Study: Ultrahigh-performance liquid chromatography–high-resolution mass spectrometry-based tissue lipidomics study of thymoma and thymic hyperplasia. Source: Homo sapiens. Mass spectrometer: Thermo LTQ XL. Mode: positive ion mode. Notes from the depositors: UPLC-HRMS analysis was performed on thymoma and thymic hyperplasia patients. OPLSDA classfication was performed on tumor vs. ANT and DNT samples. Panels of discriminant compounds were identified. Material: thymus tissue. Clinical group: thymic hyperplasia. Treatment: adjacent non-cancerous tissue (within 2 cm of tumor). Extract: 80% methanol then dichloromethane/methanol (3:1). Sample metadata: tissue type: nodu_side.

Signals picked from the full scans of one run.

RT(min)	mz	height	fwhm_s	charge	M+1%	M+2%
14.25	814.735	4.6e4	8	1	30	20
14.25	825.658	3.0e4	9	2	113	-
14.25	196.833	1.8e4	5	-	-	-
14.25	814.833	1.4e4	9	-	-	-
14.27	835.662	7.4e4	11	1	47	-
14.27	203.549	1.7e4	8	-	-	-
14.27	283.741	1.7e4	28	-	-	-
14.27	814.792	1.6e4	8	-	-	-
14.27	813.480	1.6e4	8	3	141	-
14.27	813.427	1.3e4	11	2	94	-
14.27	814.861	1.3e4	8	1	35	-
14.27	851.636	1.2e4	8	1	53	-
14.27	813.349	1.2e4	7	2	144	-
14.29	203.424	2.8e4	11	2	21	-
14.29	732.589	1.8e4	11	1	49	-
14.29	814.807	1.6e4	7	-	-	-
14.29	203.674	1.3e4	12	-	-	-
14.29	813.359	1.2e4	8	2	157	-
14.29	813.340	1.2e4	7	2	142	-
14.30	818.668	1.7e4	8	-	-	-
14.30	273.493	1.2e4	21	-	-	-
14.30	813.392	1.2e4	7	2	115	-
14.30	734.567	1.2e4	67	-	-	-
14.32	549.570	2.5e4	18	-	-	-
14.32	732.611	1.3e4	10	-	-	-
14.33	704.581	2.2e4	8	1	44	-
14.33	813.523	2.0e4	8	1	37	-
14.33	196.837	1.8e4	8	3	21	-
14.33	813.471	1.6e4	8	1	43	-
14.35	818.650	1.3e5	13	1	18	-
14.35	495.523	2.0e4	7	1	25	-
14.35	813.463	1.5e4	11	1	46	-
14.35	813.908	1.2e4	6	1	72	-
14.36	478.497	1.1e5	7	1	29	-
14.36	813.786	1.5e4	6	-	-	-
14.36	788.624	1.3e4	8	-	-	-
14.38	594.581	4.5e4	7	1	37	-
14.38	866.660	4.3e4	7	1	52	-
14.38	583.612	1.9e4	7	1	40	-
14.39	628.550	1.3e5	7	1	26	6
14.39	628.600	3.1e4	9	1	37	-
14.39	918.691	3.1e4	8	1	56	24
14.39	787.619	1.5e4	7	-	-	-
14.39	814.748	1.3e4	4	-	-	-
14.41	196.839	1.8e4	15	-	-	-
14.41	946.716	1.3e4	7	1	70	-
14.43	800.659	1.9e4	7	1	60	-
14.43	857.628	1.6e4	9	1	43	-
14.44	665.654	1.0e5	6	1	36	6
14.44	692.617	6.7e4	7	1	34	10
14.44	595.612	6.0e4	11	1	38	8
14.44	1150.118	1.5e4	7	1	79	41
14.46	924.742	1.2e5	6	1	64	22
14.46	1008.018	7.9e4	7	1	76	27
14.46	896.710	5.3e4	7	1	58	17
14.46	878.696	3.2e4	9	1	72	-
14.46	1173.191	1.6e4	7	1	68	33
14.47	868.677	1.2e5	10	1	44	12
14.47	637.661	1.3e4	7	-	-	-
14.47	516.424	1.3e4	12	-	-	-
14.47	544.455	1.3e4	32	-	-	-
14.49	1034.032	3.3e4	8	1	92	-
14.50	547.555	1.1e5	14	1	30	-
14.50	956.788	1.4e4	11	-	-	-
14.52	111.091	4.7e4	115	-	-	-
14.52	850.628	1.8e4	9	-	-	-
14.52	902.696	1.2e4	11	1	65	-
14.55	855.737	4.9e4	8	1	56	17
14.55	698.253	2.0e4	28	-	-	-
14.55	685.535	1.4e4	8	1	56	-
14.57	792.667	2.9e4	7	1	43	-
14.57	691.681	2.1e4	9	1	39	-
14.57	832.660	1.9e4	7	1	59	-
14.58	824.613	3.3e4	7	1	45	-
14.58	708.633	2.4e4	8	1	28	-
14.58	292.300	2.0e4	9	-	-	-
14.58	522.595	1.6e4	26	-	-	-
14.60	760.644	1.1e5	9	1	44	7
14.60	556.544	7.3e4	13	1	23	-
14.60	732.612	6.0e4	9	1	49	-
14.60	523.554	1.4e4	7	-	-	-
14.62	506.528	6.6e4	9	1	32	-
14.62	661.659	5.0e4	15	1	41	-
14.62	803.794	4.2e4	16	1	54	-
14.62	583.612	3.1e4	8	1	32	-
14.63	690.601	3.1e4	7	1	35	-
14.63	196.836	1.4e4	6	-	-	-
14.63	592.601	1.3e4	8	1	31	-
14.65	894.693	4.3e4	13	1	63	16
14.65	826.629	2.0e4	9	1	50	-
14.65	718.632	1.9e4	7	1	49	-
14.65	637.648	1.7e4	23	1	27	-
14.65	1036.048	1.3e4	9	1	87	42
14.67	794.684	2.1e4	13	1	49	-
14.67	830.660	1.5e4	12	1	57	-
14.67	1062.064	1.3e4	11	1	74	-
14.68	572.487	1.3e4	23	-	-	-
14.68	1064.079	1.3e4	9	1	80	-
14.68	820.699	1.3e4	13	1	58	-
14.68	766.654	1.3e4	14	1	26	-
14.70	789.683	5.3e4	8	1	50	12
14.70	558.559	4.5e4	10	1	29	-
14.70	860.269	4.2e4	6	1	66	56
14.70	784.644	2.3e4	8	1	36	-
14.70	872.633	1.7e4	13	1	52	-
14.70	666.637	1.3e4	7	-	-	-
14.71	648.627	2.6e4	10	1	51	-
14.71	577.601	2.5e4	10	1	35	-
14.71	660.638	1.9e4	30	-	-	-
14.71	756.611	1.2e4	7	1	47	-
14.73	115.122	4.5e4	120	-	-	-
14.75	904.757	2.4e4	7	1	44	-
14.76	846.620	8.0e4	12	1	42	11
14.76	932.789	5.0e4	8	1	53	13
14.76	930.773	2.3e4	9	-	-	-
14.80	664.622	5.2e4	6	1	33	-
14.80	804.672	1.4e4	11	1	35	-
14.81	828.684	1.0e5	7	1	50	12
14.81	904.713	3.8e4	9	1	56	15
14.81	679.669	3.7e4	7	1	39	-
14.81	776.651	2.6e4	8	1	46	-
14.81	550.626	1.5e4	31	1	40	-
14.83	852.683	1.3e5	7	1	46	5
14.83	812.695	2.6e4	6	-	-	-
14.85	614.571	1.3e5	8	1	25	4
14.85	518.528	9.6e4	8	1	26	-
14.85	623.644	4.8e4	18	1	32	-
14.85	834.634	3.5e4	6	1	38	11
14.85	254.284	2.8e4	7	-	-	-
14.85	598.575	1.9e4	45	-	-	-
14.85	535.554	1.7e4	7	1	33	-
14.86	250.956	3.7e4	28	-	-	-
14.86	680.479	2.3e4	30	-	-	-
14.86	645.541	1.4e4	6	1	34	-
14.88	666.602	4.5e4	11	1	35	-
14.88	709.513	2.6e4	33	1	22	-
14.88	694.632	2.0e4	11	1	39	-
14.90	429.404	6.6e4	37	-	-	-
14.90	722.627	1.4e4	11	1	44	-
14.90	758.603	1.3e4	9	1	37	-
14.90	824.694	1.3e4	7	1	52	-
14.91	760.643	4.3e4	7	-	-	-
14.93	708.510	7.7e4	22	-	-	-
14.93	436.341	7.1e4	26	1	17	-
14.93	786.658	2.6e4	7	-	-	-
14.93	580.600	1.3e4	6	1	39	-
14.95	798.680	4.7e4	7	1	51	11
14.95	931.776	1.6e4	23	-	-	-
14.95	812.673	1.6e4	9	-	-	-
14.95	100.111	1.5e4	26	-	-	-
14.95	758.626	1.4e4	8	-	-	-
14.96	324.216	3.2e4	26	-	-	-
14.98	920.708	5.1e4	8	1	49	17
14.98	958.804	2.8e4	21	1	78	-
15.00	935.806	1.6e4	8	1	33	-
15.01	880.712	3.8e4	9	1	53	18
15.01	649.652	1.2e4	8	-	-	-
15.01	577.601	1.2e4	7	1	47	-
15.01	849.835	1.1e4	7	1	50	-
15.03	630.617	1.0e5	6	1	32	7
15.03	560.575	6.5e4	7	1	31	-
15.03	894.692	5.7e4	6	1	53	-
15.03	670.609	4.0e4	6	1	39	-
15.03	941.797	3.6e4	8	1	29	-
15.03	974.746	2.2e4	6	1	52	-
15.03	818.660	1.9e4	7	1	45	-
15.03	721.715	1.5e4	7	1	32	-
15.03	718.589	1.2e4	7	1	43	-
15.05	772.272	9.3e4	10	1	52	36
15.05	912.762	4.2e4	38	1	71	-
15.05	196.837	1.3e4	5	-	-	-
15.06	674.643	2.0e4	6	1	59	-
15.06	837.678	1.8e4	9	1	51	-
15.06	667.669	1.5e4	7	1	50	-
15.08	622.612	1.2e5	7	1	31	-
15.08	885.660	2.5e4	9	1	42	17
15.08	591.580	1.7e4	7	1	46	-
15.11	611.644	4.5e4	6	1	37	-
15.11	523.555	3.2e4	6	1	20	-
15.11	565.565	1.9e4	7	1	34	-
15.11	482.952	1.5e4	7	2	41	-
15.13	266.284	5.2e4	7	1	10	15
15.13	906.772	1.8e4	32	1	51	-
15.13	196.832	1.5e4	19	-	-	-
15.13	687.551	1.4e4	9	1	46	-
15.13	1180.162	1.2e4	10	1	70	34
15.14	828.644	1.9e4	7	1	48	-
15.14	1038.063	1.4e4	5	1	79	-
15.16	663.675	7.9e4	12	1	33	-
15.16	196.829	1.4e4	5	-	-	-
15.17	1064.081	1.1e5	7	1	68	25
15.17	934.804	2.2e4	19	-	-	-
15.17	838.709	1.8e4	6	1	56	-
15.17	592.601	1.6e4	7	1	34	-
15.17	860.731	1.4e4	44	1	58	-
15.19	802.630	5.5e4	7	1	50	-
15.19	575.586	1.9e4	11	1	49	-
15.19	532.515	1.4e4	7	-	-	-
15.19	674.655	1.3e4	7	1	44	-
15.21	906.257	6.4e4	6	-	-	-
15.21	907.258	6.3e4	6	1	67	36
15.21	910.745	1.2e4	16	-	-	-
15.22	665.690	4.8e4	11	1	46	10
15.22	938.777	2.4e4	18	1	63	-
15.22	559.554	2.3e4	5	1	39	-
15.22	584.574	1.6e4	10	1	41	-
15.22	689.689	1.3e4	13	1	44	-
15.24	620.633	9.3e4	6	1	29	6
15.24	786.659	5.4e4	16	1	57	-
15.24	650.643	4.5e4	6	1	35	-
15.24	758.626	1.6e4	9	1	49	-
15.27	577.601	2.6e4	6	1	26	-
15.29	132.101	9.1e4	236	-	-	-
15.29	817.714	1.7e4	7	1	48	-
15.29	586.590	1.2e4	10	1	54	-
15.32	177.033	1.3e5	185	-	-	-
15.32	830.698	8.5e4	8	1	35	17
15.32	862.747	3.4e4	27	1	48	-
15.32	596.596	2.7e4	50	1	33	-
15.32	906.728	1.9e4	7	1	43	15
15.32	964.794	1.6e4	12	1	69	-
15.32	874.651	1.5e4	12	1	48	-
15.34	814.690	9.0e4	11	-	-	-
15.34	856.713	4.6e4	7	1	46	26
15.34	966.809	1.9e4	20	1	51	-
15.34	750.658	1.8e4	10	1	48	-
15.36	174.160	1.0e5	70	-	-	-
15.36	829.714	2.8e4	8	-	-	-
15.36	936.819	2.3e4	8	1	59	18
15.36	960.819	2.2e4	18	1	60	19
15.36	724.643	1.6e4	9	1	46	-
15.36	104.070	1.4e4	72	-	-	-
15.37	880.714	7.8e4	6	1	47	20
15.37	636.627	4.1e4	6	1	38	-
15.37	908.789	1.7e4	7	1	56	18
15.37	125.107	1.7e4	80	-	-	-
15.37	662.642	1.2e4	11	1	45	-
15.39	724.526	4.1e4	7	1	33	10
15.39	802.689	1.3e4	9	1	62	79
15.39	546.559	1.3e4	9	1	47	-
15.39	1005.797	1.3e4	8	1	60	-
15.39	774.658	1.2e4	10	1	50	-
15.39	962.835	1.2e4	10	1	55	-
15.41	670.633	6.9e4	7	1	35	7
15.41	101.868	1.4e4	8	-	-	-
15.42	642.602	1.3e5	8	1	29	6
15.42	788.675	9.3e4	8	1	51	11
15.42	760.644	7.5e4	8	1	49	6
15.42	886.747	2.5e4	45	1	65	-
15.44	940.794	6.0e4	22	-	-	-
15.44	776.674	1.6e4	8	1	44	-
15.44	130.086	1.3e4	48	-	-	-
15.46	123.055	3.9e4	279	-	-	-
15.46	840.705	1.8e4	13	-	-	-
15.49	679.707	8.6e4	6	1	42	6
15.49	872.708	4.5e4	10	1	44	12
15.49	898.723	1.8e4	9	1	61	-
15.49	874.321	1.6e4	8	1	75	50
15.51	838.747	1.3e4	16	1	49	-
15.53	922.722	1.4e4	7	1	58	-
15.53	715.584	1.3e4	23	1	67	-
15.58	864.763	4.2e4	31	1	62	-
15.58	833.841	2.3e4	7	1	65	14
15.58	139.122	1.9e4	64	-	-	-
15.58	808.700	1.3e4	11	1	47	-
15.58	980.275	1.2e4	7	1	94	72
15.59	834.716	2.4e4	9	1	55	-
15.59	806.684	2.0e4	9	1	52	-
15.59	744.651	1.2e4	17	1	62	-
15.63	725.690	2.4e4	9	1	45	12
15.63	695.700	1.5e4	6	1	47	-
15.63	294.279	1.4e4	7	-	-	-
15.63	699.593	1.3e4	11	1	39	-
15.63	101.868	1.1e4	6	-	-	-
15.64	268.300	1.3e5	7	1	14	-
15.64	577.602	8.9e4	7	1	25	5
15.64	1005.796	3.0e4	9	1	61	26
15.64	639.674	2.3e4	6	1	31	-
15.64	619.611	1.6e4	6	1	33	-
15.64	1031.812	1.4e4	12	1	63	-
15.64	240.268	1.4e4	7	-	-	-
15.64	976.769	1.2e4	8	1	61	-
15.66	534.559	7.0e4	6	1	26	4
15.66	586.590	3.5e4	8	1	39	-
15.66	830.661	2.0e4	7	1	52	-
15.66	691.706	1.9e4	10	1	49	-
15.66	968.825	1.6e4	18	1	62	-
15.68	593.596	2.7e4	6	1	34	-
15.69	814.691	1.3e5	7	1	42	3
15.69	842.722	1.0e5	7	1	46	12
15.71	1033.791	2.0e4	8	1	57	-
15.71	612.605	1.2e4	9	1	41	-
15.73	944.826	1.2e5	17	1	53	-
15.74	724.643	2.0e4	13	1	37	-
15.74	588.606	1.9e4	6	1	41	-
15.76	750.659	5.4e4	7	1	45	-
15.76	752.675	2.0e4	14	1	64	-
15.78	778.691	8.4e4	7	1	38	11
15.78	1059.807	2.9e4	15	1	68	-
15.78	776.674	2.1e4	15	1	45	-
15.80	171.149	3.8e4	118	-	-	-
15.80	752.557	3.4e4	8	1	38	12
15.80	804.706	2.9e4	12	1	48	11
15.81	868.737	5.9e4	10	1	56	15
15.81	840.706	4.8e4	14	1	54	-
15.81	970.841	1.5e4	7	1	53	-
15.83	324.216	5.8e4	67	-	-	-
15.83	1035.808	1.6e4	10	1	62	16
15.85	436.341	7.2e4	68	-	-	-
15.85	866.721	4.3e4	15	1	58	-
15.85	845.805	3.5e4	8	1	49	16
15.86	145.169	6.4e4	113	1	4	-
15.86	800.747	2.8e4	9	1	54	-
15.86	949.341	2.7e4	7	1	75	42
15.86	948.339	2.6e4	8	-	-	-
15.86	942.751	1.2e4	6	1	45	-
15.88	866.779	3.5e4	9	1	64	-
15.90	1017.796	1.3e4	8	1	69	-
15.91	102.316	1.4e4	7	-	-	-
15.91	238.094	1.2e4	87	-	-	-
15.93	712.644	1.1e5	9	1	34	6
15.93	946.841	9.1e4	9	1	55	17
15.95	836.731	2.2e4	7	1	56	-
15.96	808.700	1.6e4	7	1	51	-
15.98	834.715	1.6e4	8	1	51	-
15.98	1054.817	1.3e4	7	1	68	71
15.98	978.785	1.1e4	8	1	59	-
16.00	1033.828	3.4e4	8	1	58	18
16.00	116.070	2.4e4	97	-	-	-
16.02	1004.801	1.8e4	9	1	82	24
16.03	918.752	4.6e4	12	1	68	-
16.03	1030.816	1.5e4	8	1	52	-
16.03	130.158	1.5e4	73	-	-	-
16.05	780.552	1.8e4	7	1	44	-
16.07	614.621	1.3e4	8	1	44	-
16.08	588.606	4.1e4	6	1	39	-
16.08	693.721	1.3e4	6	-	-	-
16.10	174.160	1.1e5	71	-	-	-
16.12	780.706	6.4e4	11	-	-	-
16.12	1037.823	3.4e4	11	1	62	24
16.12	726.659	1.8e4	13	1	33	-
16.13	908.747	8.9e4	6	1	60	17
16.13	752.675	7.3e4	9	1	43	-
16.13	915.680	1.6e4	8	1	55	19
16.15	102.533	9.1e4	7	-	-	-
16.15	102.645	5.5e4	7	-	-	-
16.15	899.707	2.5e4	8	1	59	20
16.15	828.827	2.3e4	11	1	62	17
16.15	809.783	1.7e4	10	1	51	-
16.15	102.756	1.3e4	5	-	-	-
16.17	944.768	8.6e4	6	1	64	-
16.17	783.768	4.7e4	10	1	59	13
16.17	972.799	4.1e4	7	1	63	21
16.17	776.747	3.3e4	7	1	56	-
16.17	1022.358	2.9e4	8	1	85	76
16.18	821.805	2.5e4	7	1	69	18
16.18	894.726	1.1e4	8	1	58	39
16.20	806.722	7.2e4	11	1	54	11
16.20	1064.841	1.4e4	7	1	40	-
16.22	778.691	7.6e4	13	1	41	5
16.22	116.143	5.1e4	108	-	-	-
16.22	830.721	2.3e4	10	1	59	-
16.22	858.753	2.2e4	8	1	49	16
16.23	894.808	6.1e4	8	1	53	14
16.23	948.856	3.6e4	7	1	64	20
16.23	856.737	2.0e4	12	1	65	-
16.25	922.840	1.1e5	5	1	58	16
16.25	832.737	3.3e4	10	1	54	-
16.25	857.816	2.4e4	9	1	51	21
16.25	1004.800	1.3e4	6	-	-	-
16.27	804.706	4.1e4	15	1	44	-
16.27	882.752	2.3e4	7	1	61	21
16.27	910.783	1.6e4	7	1	57	-
16.27	884.768	1.6e4	9	1	66	-
16.28	974.814	2.4e4	7	1	75	-
16.30	102.309	2.4e4	5	-	-	-
16.30	102.421	1.2e4	5	-	-	-
16.32	740.676	9.2e4	7	1	37	8
16.33	1089.852	1.6e4	10	1	74	-
16.33	823.677	1.5e4	6	1	46	-
16.33	1006.815	1.2e4	9	1	55	-
16.35	844.778	1.9e4	7	1	36	43
16.35	872.808	1.3e4	9	-	-	-
16.37	849.692	2.4e4	6	1	48	24
16.37	759.768	1.9e4	8	1	61	-
16.37	845.775	1.1e4	9	1	71	-
16.40	102.869	1.2e5	4	-	-	-
16.41	830.842	4.8e4	9	1	52	15
16.41	1096.376	2.0e4	7	1	81	57
16.41	196.837	1.9e4	7	-	-	-
16.41	897.695	1.4e4	7	1	74	-
16.43	1068.344	5.6e4	7	1	104	88
16.43	901.721	5.4e4	9	1	61	22
16.43	917.696	2.3e4	9	1	72	36
16.43	1039.838	1.7e4	7	1	60	-
16.43	198.718	1.7e4	11	-	-	-
16.43	224.195	1.6e4	7	2	41	-
16.43	273.493	1.4e4	10	-	-	-
16.44	102.980	3.5e4	7	-	-	-
16.44	953.833	2.2e4	7	1	23	-
